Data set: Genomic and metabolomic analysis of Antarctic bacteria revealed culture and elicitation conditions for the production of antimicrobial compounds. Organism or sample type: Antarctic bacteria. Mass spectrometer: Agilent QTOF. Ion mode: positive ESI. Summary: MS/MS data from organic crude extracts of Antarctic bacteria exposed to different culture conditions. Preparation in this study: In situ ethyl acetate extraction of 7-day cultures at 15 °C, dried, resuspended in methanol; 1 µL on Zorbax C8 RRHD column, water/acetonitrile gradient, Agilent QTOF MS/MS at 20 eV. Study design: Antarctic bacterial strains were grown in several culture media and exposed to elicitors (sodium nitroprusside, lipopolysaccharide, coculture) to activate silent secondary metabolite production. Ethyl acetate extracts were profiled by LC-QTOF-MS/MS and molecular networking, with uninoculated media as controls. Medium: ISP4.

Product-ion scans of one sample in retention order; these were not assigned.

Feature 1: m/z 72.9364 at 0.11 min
{"m_z": [57.9339,56.9336,55.9315], "intensity": [69,100,29]}

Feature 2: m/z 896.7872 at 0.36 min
{"m_z": [452.6890,374.7182,360.8582,336.8521,314.7786,264.8442,258.8094,256.8499,256.8210,254.8230,219.1718,218.9198,216.9134,208.8902,206.8965,198.8584,196.8593,158.9611,140.9053,90.9756,82.9472,80.9468], "intensity": [5,8,6,10,5,19,5,12,7,18,8,21,28,5,12,29,8,5,11,29,14,100]}

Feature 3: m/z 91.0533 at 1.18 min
{"m_z": [74.0080,64.9222,63.0200,62.0074,60.9968,51.9334,51.0158,50.0086], "intensity": [3,4,5,12,6,8,26,100]}

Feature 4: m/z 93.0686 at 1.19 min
{"m_z": [74.0069,64.0200,62.0077,52.0112,51.0179,50.0103], "intensity": [23,8,11,3,71,100]}

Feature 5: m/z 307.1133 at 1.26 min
{"m_z": [230.0677,146.0486,134.9687,130.0502,129.0538,122.0692,122.0433,67.0481], "intensity": [100,36,51,52,16,5,80,17]}

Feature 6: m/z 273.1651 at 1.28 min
{"m_z": [220.0455,203.0487,190.0351,172.0525,155.0720,153.0361,152.0311,143.0509,130.0527,130.0338,128.0425,127.0373,126.0321,108.0694,101.0260,84.0679,79.0407,77.0276,75.0139,55.0481,54.0348,51.0165], "intensity": [12,44,7,17,6,7,20,11,12,21,32,21,37,21,59,25,43,100,9,33,13,40]}

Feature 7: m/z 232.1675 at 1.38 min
{"m_z": [158.0932,144.0799,143.0685,131.0658,130.0642,117.0653,116.0660,115.0538,106.0648,106.0342,104.0547,102.0432,93.0553,92.0482,91.0530,90.0468,78.0415,77.0367,66.0456,65.0377,55.0162,51.0213], "intensity": [22,31,46,11,25,30,12,34,12,12,9,10,8,12,80,12,8,100,19,16,9,30]}

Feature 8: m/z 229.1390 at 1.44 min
{"m_z": [175.0381,173.0576,159.0486,147.0457,145.0597,144.0666,130.0496,128.0510,117.0417,103.0455,92.0345,91.0437,80.0413,77.0300,65.0306,63.0164,56.9554,51.0137], "intensity": [17,49,43,53,21,5,37,40,34,68,40,17,20,100,47,21,37,27]}

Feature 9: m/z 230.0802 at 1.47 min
{"m_z": [186.0343,146.0440,140.0368,134.0474,130.0491,117.0439,116.0371,115.0397,113.0262,104.0351,93.0489,92.0454,91.0438,90.0356,89.0279,78.0341,77.0308,66.0000,65.0310,63.0163,51.0173,50.0075], "intensity": [5,15,4,4,5,13,4,4,4,7,3,9,23,13,12,15,100,3,16,4,34,5]}

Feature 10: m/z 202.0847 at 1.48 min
{"m_z": [150.0322,145.0761,144.0682,132.0614,131.0451,129.0394,117.0377,104.0407,92.0441,91.0406,90.0344,89.0289,82.0180,78.0338,77.0293,74.0059,68.0028,65.0305,64.0209,63.0163,51.0162], "intensity": [7,2,2,3,2,4,3,5,11,12,11,16,3,9,100,3,8,22,2,3,13]}

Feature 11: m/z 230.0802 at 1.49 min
{"m_z": [171.9993,158.0386,146.0438,131.0574,131.0267,130.0519,129.0336,117.0428,104.0362,93.0439,91.0443,90.0337,89.0298,78.0359,77.0292,75.0126,68.9885,66.0377,65.0306,63.0122,52.9960,51.0161], "intensity": [5,4,10,6,9,10,5,9,15,7,45,9,6,10,100,4,4,6,30,4,25,32]}

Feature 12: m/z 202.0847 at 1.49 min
{"m_z": [146.0383,145.0675,130.0592,128.0322,118.0487,117.0421,104.0328,103.0426,95.0360,93.0445,91.0412,90.0330,89.0276,87.0117,78.0330,77.0294,68.9889,65.0303,64.0216,58.9559,52.0211,51.0167], "intensity": [3,7,7,14,4,10,14,4,10,8,20,5,18,7,11,100,2,41,7,4,3,65]}

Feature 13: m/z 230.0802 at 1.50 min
{"m_z": [146.0436,132.0310,130.0451,128.0329,117.0465,116.0350,104.0384,103.0367,101.0232,94.0532,91.0436,90.0330,89.0276,78.0394,78.0301,77.0297,68.9864,65.0324,63.0137,55.0105,52.0195,51.0172], "intensity": [10,6,9,10,21,6,20,7,7,8,37,28,35,6,8,100,8,25,7,13,9,29]}

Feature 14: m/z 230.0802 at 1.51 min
{"m_z": [156.0758,146.0364,144.0590,130.0482,128.0474,118.0494,117.0409,116.0393,104.0359,92.0487,91.0446,90.0367,89.0273,79.0403,77.0298,71.0058,68.9876,67.0420,66.0383,65.0279,52.9955,51.0175], "intensity": [9,10,24,7,16,7,19,15,13,12,35,39,13,15,100,14,10,9,15,8,10,31]}

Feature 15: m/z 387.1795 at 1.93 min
{"m_z": [106.0609,105.0578,103.0417,91.0439,80.0475,79.0446,78.0317,77.0299,51.0173], "intensity": [7,100,23,5,5,41,2,37,6]}

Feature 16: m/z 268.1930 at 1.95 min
{"m_z": [182.0739,168.0615,167.0534,166.0492,154.0503,139.0383,130.0520,129.0563,128.0484,119.0510,118.0510,117.0456,115.0418,107.0525,93.0493,92.0452,91.0444,91.0287,80.0410,77.0309,65.0305,51.0169], "intensity": [19,80,100,16,17,22,16,26,21,18,68,30,21,19,18,21,69,18,35,68,19,23]}

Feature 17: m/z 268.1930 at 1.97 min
{"m_z": [183.0686,168.0600,167.0524,154.0460,140.0410,128.0475,119.0543,118.0523,117.0461,115.0392,107.0484,106.0513,104.0362,92.0370,91.0427,89.0311,81.0467,80.0406,77.0307,66.0387,65.0313,51.0196], "intensity": [13,63,100,18,16,15,13,36,30,19,20,25,11,11,62,12,12,18,80,29,66,15]}

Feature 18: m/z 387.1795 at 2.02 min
{"m_z": [119.0349,106.0612,105.0575,103.0423,93.0582,91.0433,80.0485,79.0451,77.0294,69.0241,65.0292,53.0323], "intensity": [2,7,100,28,6,8,4,39,42,3,4,3]}

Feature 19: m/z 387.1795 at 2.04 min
{"m_z": [259.0811,107.0620,106.0603,105.0578,104.0446,103.0419,93.0548,91.0415,88.0110,80.0491,79.0445,78.0305,77.0293,53.0310,51.0189], "intensity": [3,3,14,100,4,24,3,6,5,6,56,2,64,2,4]}

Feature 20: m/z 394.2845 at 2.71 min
{"m_z": [210.0534,184.0775,183.0716,181.0534,169.0674,168.0651,167.0560,166.0453,157.0669,145.0601,134.0309,133.0255,120.0670,118.0504,108.0558,107.0482,106.0443,93.0469,92.0375,80.0378,65.0310,55.0479], "intensity": [8,100,81,7,18,24,32,13,10,9,30,10,24,8,13,94,11,75,7,15,14,73]}

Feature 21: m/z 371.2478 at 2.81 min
{"m_z": [355.2114,341.1925,340.1893,339.1856,325.1674,324.1623,185.1164,184.1107,182.0965,158.0949,157.0882], "intensity": [3,4,31,100,7,2,3,10,7,7,15]}

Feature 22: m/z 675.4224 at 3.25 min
{"m_z": [562.4617,511.1546,497.2732,402.2054,378.1794,342.1124,302.2442,276.0914,264.0719,208.0961,191.1003,183.1039,174.1265,134.0904,132.0864,121.0645,119.0869,105.0663,95.0119,93.0686,85.0976,55.0523], "intensity": [12,13,10,15,13,14,10,15,12,18,22,14,100,13,13,16,10,10,20,15,20,22]}

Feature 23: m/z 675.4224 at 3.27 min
{"m_z": [662.4380,539.2390,404.2255,400.1614,368.1409,348.2287,338.1713,252.1587,173.0796,132.0761,131.0828,122.0677,121.0637,119.0807,91.0512,87.0415,85.0241,83.0814,69.0336,67.0530,57.0693,55.0562], "intensity": [18,27,22,17,32,14,9,27,26,21,5,10,30,19,17,33,62,14,100,34,15,33]}
